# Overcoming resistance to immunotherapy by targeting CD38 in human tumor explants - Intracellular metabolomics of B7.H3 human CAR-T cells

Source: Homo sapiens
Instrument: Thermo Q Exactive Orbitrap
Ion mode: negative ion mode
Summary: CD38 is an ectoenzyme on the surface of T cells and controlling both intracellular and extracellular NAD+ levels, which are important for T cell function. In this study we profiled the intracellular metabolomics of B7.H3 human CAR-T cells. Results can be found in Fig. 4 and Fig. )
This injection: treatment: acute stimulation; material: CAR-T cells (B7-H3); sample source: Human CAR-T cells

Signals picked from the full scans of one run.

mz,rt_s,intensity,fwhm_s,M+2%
351.037,731,2.9e5,12,-
391.981,731,1.6e5,40,-
272.041,732,1.4e6,11,-
217.035,732,1.1e6,12,-
293.051,732,1.1e6,14,-
138.970,732,8.0e5,8,-
252.914,732,7.8e5,6,-
216.909,732,6.0e5,8,-
275.040,732,4.6e5,9,-
194.927,732,3.8e5,6,-
174.937,732,3.3e5,8,-
389.985,732,3.0e5,40,-
270.925,732,2.9e5,7,-
98.956,732,2.3e5,8,-
203.056,732,1.7e5,9,-
140.983,734,4.4e5,13,-
231.014,734,2.9e5,31,-
158.934,734,2.1e5,9,-
348.903,734,2.1e5,8,-
99.009,735,5.3e5,14,-
218.944,735,2.4e5,11,-
98.967,735,2.0e5,6,-
338.988,736,1.4e6,14,-
85.029,736,3.7e5,14,-
449.951,736,2.6e5,13,-
360.970,736,2.0e5,32,-
450.948,737,9.7e5,14,11
233.030,737,4.9e5,35,-
87.009,738,8.3e5,32,-
481.977,738,7.0e5,15,-
387.057,738,5.7e5,17,-
161.009,738,3.2e5,46,-
241.964,738,1.8e5,275,-
127.003,739,4.7e5,33,-
170.993,739,4.5e5,19,-
251.469,739,2.0e5,13,-
318.046,739,1.9e5,25,-
205.035,743,2.1e5,14,-
310.988,744,4.6e5,12,-
216.981,745,2.9e5,21,-
177.004,747,7.6e5,24,-
163.025,747,5.6e5,25,-
388.965,747,3.5e5,13,-
358.955,747,3.3e5,24,-
215.019,747,2.2e5,21,-
280.977,748,3.8e5,21,-
361.052,748,2.0e5,11,-
604.069,748,1.6e5,13,-
360.068,749,2.3e5,13,-
365.036,750,6.6e5,12,-
453.088,750,2.9e5,37,-
169.014,750,2.7e5,21,-
391.051,750,2.2e5,30,-
380.052,750,1.8e5,13,-
277.056,751,6.9e5,12,-
381.048,751,6.9e5,14,-
337.041,751,4.5e5,15,-
335.062,751,4.0e5,53,-
145.014,751,3.6e5,21,-
131.082,751,2.9e5,15,-
245.030,751,2.3e5,23,-
199.024,752,2.0e5,23,-
229.035,752,1.7e5,20,-
181.014,754,2.7e5,14,-
201.040,754,2.0e5,36,-
197.009,754,1.7e5,18,-
382.062,756,4.6e5,13,-
206.030,756,1.9e5,17,-
468.958,756,1.7e5,32,-
194.905,757,1.2e6,30,-
272.883,757,5.7e5,29,-
142.998,757,3.4e5,49,-
363.037,757,3.2e5,19,-
307.030,757,2.2e5,28,-
124.988,757,2.2e5,23,-
98.967,757,2.1e5,156,-
103.999,757,1.6e5,49,-
135.945,758,3.2e5,33,-
247.009,758,2.4e5,14,-
303.035,758,2.2e5,30,-
493.064,758,1.8e5,17,-
360.057,760,1.7e5,13,-
331.030,761,6.7e5,24,-
349.041,761,2.6e5,21,-
358.041,762,4.2e5,15,-
291.035,762,3.2e5,30,-
273.025,762,2.6e5,26,-
170.997,762,2.0e5,31,-
380.905,762,2.0e5,265,-
263.040,762,2.0e5,27,-
257.924,763,2.6e5,273,-
208.934,764,1.9e5,31,-
301.020,764,1.8e5,19,-
354.960,766,2.2e5,12,-
276.982,766,2.0e5,11,-
195.905,766,1.7e5,30,-
154.965,768,4.1e5,14,-
318.023,768,2.2e5,13,-
185.009,768,1.9e5,27,-
361.041,768,1.8e5,25,-
197.986,769,2.7e5,12,-
182.993,769,2.5e5,17,-
359.025,770,1.2e6,13,-
259.045,770,9.0e5,14,-
357.010,770,6.3e5,14,-
281.051,770,5.9e5,11,-
201.004,770,2.2e5,11,-
343.031,770,1.6e5,14,-
307.064,774,3.9e5,14,-
289.020,774,2.0e5,24,-
115.999,775,2.1e5,56,-
521.982,779,7.5e5,17,-
238.967,779,3.1e5,26,-
543.949,779,2.6e5,17,19
298.020,782,1.9e5,20,-
96.977,786,6.0e5,115,-
315.035,786,1.6e5,40,-
118.987,789,2.3e5,27,-
116.987,789,1.9e5,24,-
116.986,789,1.7e5,23,-
381.031,791,5.0e5,17,-
361.041,798,4.9e5,14,-
95.980,799,8.6e5,171,-
240.053,799,5.6e5,9,-
149.027,799,2.4e5,11,-
94.993,802,1.9e5,21,-
231.014,804,1.3e6,14,-
159.030,804,9.4e5,12,-
321.046,804,4.3e5,14,-
187.996,804,2.2e5,12,-
288.949,805,4.9e5,86,-
240.870,805,1.9e5,28,-
213.004,805,1.8e5,13,-
100.985,806,7.8e5,105,-
204.999,806,7.2e5,18,-
99.009,806,3.3e5,35,-
312.007,806,1.7e5,65,-
245.030,807,1.8e5,19,-
124.988,813,8.7e5,11,-
161.009,813,7.5e5,30,-
173.009,813,4.9e5,85,-
185.009,813,2.4e5,18,-
101.024,814,4.3e5,32,-
303.035,814,2.2e5,18,-
349.041,815,1.7e5,14,-
145.098,817,6.1e5,18,-
319.063,818,1.7e5,17,-
217.035,820,6.5e5,13,-
277.020,820,4.2e5,17,-
327.077,820,3.5e5,19,-
103.003,820,2.4e5,33,-
233.030,821,5.5e5,14,-
279.035,821,1.7e5,14,-
302.928,822,1.7e5,276,-
369.959,824,1.9e5,14,-
292.977,825,7.1e5,14,-
240.051,825,3.8e5,13,-
502.012,825,2.1e5,13,-
291.981,825,1.8e5,14,-
424.036,825,1.8e5,12,-
370.955,826,6.7e5,15,-
115.003,826,5.2e5,17,-
117.019,826,3.1e5,52,-
145.014,827,7.4e5,17,-
259.920,827,1.7e5,272,-
276.931,828,5.4e5,268,-
280.902,828,2.1e5,262,-
198.988,833,2.5e5,15,-
366.927,833,2.0e5,99,-
390.981,834,3.6e5,158,-
319.030,834,2.1e5,31,-
335.025,834,1.8e5,25,-
137.940,834,1.7e5,42,-
192.069,840,2.2e5,12,-
237.124,842,6.7e5,211,-
292.891,844,4.8e5,188,-
333.046,845,4.9e5,65,-
289.020,845,4.7e5,15,-
233.924,845,2.9e5,198,-
294.179,845,2.4e5,275,-
163.025,845,2.2e5,104,-
155.947,845,2.1e5,129,-
195.086,846,9.0e5,19,-
173.957,846,7.9e5,205,4
174.954,846,5.0e5,205,-
235.078,846,3.7e5,21,-
313.930,846,2.0e5,19,-
239.140,846,1.7e5,206,-
231.014,847,1.1e6,12,-
369.198,847,3.7e5,14,-
182.109,847,2.3e5,18,-
301.050,847,2.2e5,19,-
234.921,847,1.6e5,203,-
379.206,848,3.5e5,14,-
156.078,848,1.6e5,18,-
138.093,850,5.8e5,19,-
205.094,850,4.9e5,19,-
178.059,850,3.0e5,20,-
467.141,850,2.5e5,173,-
245.087,851,1.8e5,20,-
